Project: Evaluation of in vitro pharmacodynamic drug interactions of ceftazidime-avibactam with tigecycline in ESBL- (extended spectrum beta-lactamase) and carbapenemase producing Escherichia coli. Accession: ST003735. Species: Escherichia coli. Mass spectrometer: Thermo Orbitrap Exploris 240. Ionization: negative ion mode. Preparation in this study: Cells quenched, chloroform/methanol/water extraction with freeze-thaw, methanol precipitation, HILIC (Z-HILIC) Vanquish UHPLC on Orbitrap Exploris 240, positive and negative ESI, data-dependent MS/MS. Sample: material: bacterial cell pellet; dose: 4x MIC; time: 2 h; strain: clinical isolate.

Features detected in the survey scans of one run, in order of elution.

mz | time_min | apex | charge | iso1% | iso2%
539.3887 | 14.29 | 1.4e5 | - | - | -
353.2369 | 14.29 | 1.3e5 | 1 | 8 | -
255.1078 | 14.29 | 1.2e5 | - | - | -
575.3653 | 14.29 | 9.3e4 | - | - | -
527.3484 | 14.29 | 8.0e4 | - | - | -
742.0683 | 14.30 | 5.3e5 | 1 | 22 | 5
395.2338 | 14.30 | 9.2e4 | - | - | -
179.1202 | 14.31 | 1.1e5 | - | - | -
264.1024 | 14.34 | 8.3e4 | - | - | -
179.1207 | 14.34 | 8.0e4 | - | - | -
61.0182 | 14.35 | 2.0e6 | - | - | -
172.9582 | 14.35 | 6.4e5 | - | - | -
83.0252 | 14.36 | 5.0e5 | - | - | -
73.0296 | 14.36 | 4.7e5 | - | - | -
106.0412 | 14.36 | 2.4e5 | - | - | -
61.0182 | 14.37 | 2.0e6 | - | - | -
237.0834 | 14.39 | 8.4e4 | - | - | -
61.0182 | 14.41 | 1.9e6 | - | - | -
146.9662 | 14.42 | 6.1e5 | - | - | -
260.0778 | 14.43 | 1.1e5 | 1 | 14 | -
134.8949 | 14.44 | 2.9e5 | - | - | -
444.0567 | 14.44 | 1.0e5 | - | - | -
61.9890 | 14.45 | 1.6e5 | 1 | 8 | -
65.0146 | 14.46 | 2.4e5 | - | - | -
141.0172 | 14.50 | 1.8e6 | - | - | -
61.0182 | 14.53 | 1.9e6 | - | - | -
194.9061 | 14.53 | 1.9e6 | - | - | -
141.0172 | 14.55 | 1.8e6 | - | - | -
134.8949 | 14.55 | 3.9e5 | - | - | -
313.9313 | 14.55 | 3.0e5 | - | - | -
195.9061 | 14.56 | 2.7e5 | - | - | -
136.8919 | 14.56 | 1.1e5 | - | - | -
305.0692 | 14.56 | 1.0e5 | 2 | 32 | -
194.9061 | 14.57 | 2.1e6 | - | - | -
192.9117 | 14.57 | 9.1e4 | - | - | -
611.1449 | 14.57 | 9.0e4 | 1 | 30 | -
78.9592 | 14.58 | 3.6e5 | - | - | -
166.9754 | 14.59 | 4.7e5 | 1 | 4 | -
205.0356 | 14.59 | 1.1e5 | - | - | -
61.0182 | 14.60 | 1.9e6 | - | - | -
191.0200 | 14.60 | 2.2e5 | 1 | 10 | -
442.0178 | 14.61 | 8.0e5 | 1 | 10 | 2
73.0296 | 14.61 | 4.5e5 | - | - | -
61.0182 | 14.62 | 2.0e6 | - | - | -
172.9582 | 14.63 | 7.0e5 | - | - | -
61.0182 | 14.65 | 2.0e6 | - | - | -
246.0622 | 14.65 | 6.7e5 | 1 | 9 | -
228.0517 | 14.65 | 2.8e5 | 1 | 12 | -
117.0195 | 14.65 | 2.2e5 | - | - | -
249.0957 | 14.65 | 8.9e4 | - | - | -
227.1016 | 14.66 | 3.7e5 | 1 | 11 | -
150.1153 | 14.66 | 2.5e5 | - | - | -
154.9476 | 14.66 | 2.0e5 | - | - | -
482.9618 | 14.66 | 1.9e5 | 1 | 13 | -
160.0826 | 14.66 | 1.3e5 | - | - | -
230.0761 | 14.66 | 1.2e5 | - | - | -
115.0039 | 14.66 | 1.0e5 | - | - | -
319.2063 | 14.66 | 1.0e5 | - | - | -
146.1018 | 14.67 | 4.9e5 | 1 | 3 | -
232.9249 | 14.67 | 2.4e5 | - | - | -
131.0352 | 14.67 | 1.2e5 | - | - | -
173.9578 | 14.67 | 9.0e4 | 1 | 15 | -
319.0639 | 14.68 | 3.7e5 | - | - | -
325.0841 | 14.68 | 2.7e5 | 1 | 12 | 11
233.1217 | 14.68 | 2.6e5 | - | - | -
243.0755 | 14.68 | 1.2e5 | - | - | -
174.9550 | 14.68 | 7.3e4 | - | - | -
172.9582 | 14.69 | 9.1e5 | - | - | -
196.9946 | 14.69 | 4.0e5 | - | - | -
236.0963 | 14.69 | 9.4e4 | - | - | -
61.0183 | 14.70 | 1.9e6 | - | - | -
179.0384 | 14.70 | 1.9e5 | - | - | -
151.1208 | 14.71 | 1.1e5 | - | - | -
203.0571 | 14.72 | 9.4e4 | - | - | -
146.9662 | 14.77 | 8.3e5 | - | - | -
61.0183 | 14.78 | 1.9e6 | - | - | -
314.9307 | 14.78 | 9.8e4 | - | - | -
346.0274 | 14.79 | 7.8e4 | - | - | -
83.0252 | 14.80 | 4.2e5 | - | - | -
579.0273 | 14.83 | 6.8e5 | 1 | 16 | 5
134.8949 | 14.83 | 2.4e5 | - | - | -
402.9957 | 14.83 | 2.2e5 | 1 | 9 | -
601.0093 | 14.83 | 1.1e5 | 1 | 23 | -
289.0102 | 14.84 | 1.5e5 | - | - | -
89.0245 | 14.85 | 4.0e5 | - | - | -
89.0245 | 14.89 | 3.8e5 | 1 | 5 | -
106.0412 | 14.93 | 2.2e5 | - | - | -
179.0384 | 14.93 | 2.0e5 | - | - | -
355.9786 | 14.99 | 9.5e4 | - | - | -
83.0252 | 15.00 | 4.8e5 | - | - | -
278.0008 | 15.00 | 2.2e5 | - | - | -
194.9061 | 15.05 | 2.1e6 | - | - | -
288.9092 | 15.05 | 1.2e5 | - | - | -
66.2413 | 15.05 | 8.1e4 | - | - | -
286.9122 | 15.06 | 2.9e5 | - | - | -
66.1856 | 15.07 | 3.2e5 | - | - | -
356.1722 | 15.07 | 7.5e4 | - | - | -
73.0296 | 15.10 | 4.7e5 | - | - | -
222.9683 | 15.10 | 7.2e4 | - | - | -
61.0182 | 15.11 | 2.1e6 | - | - | -
134.8948 | 15.11 | 5.8e5 | - | - | -
133.9920 | 15.11 | 1.2e5 | - | - | -
66.1855 | 15.12 | 7.0e5 | - | - | -
106.0412 | 15.12 | 1.9e5 | - | - | -
158.9393 | 15.12 | 1.5e5 | - | - | -
618.6488 | 15.12 | 8.3e4 | 2 | 48 | -
205.0356 | 15.13 | 5.6e5 | 1 | 9 | -
66.2413 | 15.13 | 3.5e5 | - | - | -
636.6233 | 15.13 | 2.5e5 | 2 | 57 | -
629.1379 | 15.13 | 1.1e5 | - | - | -
655.6428 | 15.13 | 9.0e4 | 1 | 35 | -
134.8949 | 15.14 | 5.7e5 | - | - | -
184.9859 | 15.14 | 4.9e5 | 1 | 5 | -
306.0768 | 15.14 | 2.5e5 | 1 | 15 | -
644.6101 | 15.14 | 1.2e5 | 2 | 59 | -
606.6547 | 15.15 | 1.9e6 | 2 | 46 | -
191.0200 | 15.15 | 1.4e6 | 1 | 8 | -
614.6413 | 15.15 | 8.2e5 | 2 | 51 | -
66.1856 | 15.15 | 8.0e5 | - | - | -
625.6324 | 15.15 | 4.8e5 | 2 | 45 | -
617.6457 | 15.15 | 4.6e5 | 2 | 52 | -
236.9882 | 15.15 | 2.1e5 | - | - | -
136.8919 | 15.15 | 1.8e5 | - | - | -
134.8948 | 15.16 | 6.3e5 | - | - | -
73.0296 | 15.16 | 5.1e5 | - | - | -
628.6364 | 15.16 | 1.6e5 | - | - | -
633.6191 | 15.16 | 1.2e5 | 2 | 56 | -
210.9920 | 15.16 | 7.2e4 | - | - | -
89.0245 | 15.17 | 4.5e5 | 1 | 4 | -
173.0094 | 15.17 | 8.9e4 | - | - | -
166.9840 | 15.18 | 2.0e5 | - | - | -
129.0195 | 15.18 | 1.8e5 | - | - | -
595.6888 | 15.18 | 9.7e4 | - | - | -
165.0196 | 15.20 | 3.7e5 | - | - | -
844.7231 | 15.20 | 2.2e5 | 2 | 63 | -
61.0182 | 15.23 | 1.9e6 | - | - | -
134.8949 | 15.23 | 3.6e5 | - | - | -
172.9582 | 15.26 | 5.2e5 | - | - | -
146.9662 | 15.30 | 4.6e5 | - | - | -
141.0171 | 15.31 | 1.8e6 | - | - | -
194.9061 | 15.37 | 1.6e6 | - | - | -
172.9582 | 15.37 | 5.4e5 | - | - | -
89.0245 | 15.38 | 3.9e5 | - | - | -
61.0182 | 15.39 | 1.9e6 | - | - | -
73.0296 | 15.39 | 4.6e5 | - | - | -
194.9060 | 15.41 | 1.7e6 | - | - | -
83.0252 | 15.43 | 4.9e5 | - | - | -
158.8934 | 15.45 | 7.2e4 | - | - | -
240.8710 | 15.46 | 2.5e5 | - | - | -
106.0412 | 15.46 | 2.0e5 | - | - | -
237.8714 | 15.46 | 1.5e5 | - | - | -
160.8930 | 15.46 | 1.3e5 | - | - | -
438.5846 | 15.46 | 1.3e5 | 2 | 35 | -
60.0193 | 15.46 | 9.3e4 | - | - | -
172.9581 | 15.47 | 5.3e5 | - | - | -
162.8937 | 15.47 | 1.9e5 | - | - | -
238.8703 | 15.47 | 1.8e5 | - | - | -
234.8724 | 15.47 | 1.4e5 | - | - | -
161.8943 | 15.47 | 8.0e4 | - | - | -
164.8957 | 15.47 | 7.9e4 | - | - | -
134.8949 | 15.48 | 3.1e5 | - | - | -
159.8941 | 15.48 | 1.2e5 | - | - | -
156.8951 | 15.48 | 1.1e5 | - | - | -
165.0196 | 15.49 | 3.2e5 | - | - | -
239.8717 | 15.49 | 9.9e4 | - | - | -
194.9061 | 15.51 | 2.0e6 | - | - | -
242.8730 | 15.51 | 1.0e5 | - | - | -
236.8707 | 15.51 | 9.3e4 | - | - | -
172.9581 | 15.52 | 4.9e5 | - | - | -
560.1452 | 15.52 | 3.3e5 | 2 | 50 | -
61.0182 | 15.55 | 1.9e6 | - | - | -
89.0245 | 15.56 | 3.9e5 | - | - | -
146.9662 | 15.56 | 2.3e5 | - | - | -
83.0252 | 15.57 | 5.2e5 | - | - | -
106.0412 | 15.57 | 2.2e5 | - | - | -
159.8942 | 15.59 | 7.9e4 | - | - | -
61.0182 | 15.62 | 1.9e6 | - | - | -
481.9778 | 15.63 | 1.7e5 | 1 | 11 | -
61.0182 | 15.64 | 1.9e6 | - | - | -
172.9582 | 15.65 | 5.7e5 | - | - | -
89.0245 | 15.66 | 3.9e5 | - | - | -
134.8951 | 15.66 | 2.5e5 | - | - | -
65.0146 | 15.68 | 2.7e5 | - | - | -
106.0413 | 15.68 | 2.1e5 | - | - | -
382.5513 | 15.69 | 3.9e5 | - | - | -
141.0172 | 15.70 | 1.7e6 | - | - | -
165.0196 | 15.70 | 3.3e5 | - | - | -
432.5592 | 15.71 | 7.1e5 | 1 | 6 | -
73.0296 | 15.73 | 4.4e5 | - | - | -
383.0531 | 15.73 | 1.1e5 | - | - | -
194.9061 | 15.74 | 2.0e6 | - | - | -
61.0182 | 15.74 | 1.9e6 | - | - | -
116.9287 | 15.74 | 5.3e5 | - | - | -
433.0609 | 15.74 | 2.0e5 | - | - | -
524.6269 | 15.77 | 6.5e5 | 2 | 43 | -
535.6181 | 15.77 | 7.8e4 | 2 | 37 | -
172.9582 | 15.78 | 6.1e5 | - | - | -
194.9061 | 15.79 | 1.9e6 | - | - | -
61.0182 | 15.79 | 1.9e6 | - | - | -
73.0296 | 15.79 | 4.3e5 | - | - | -
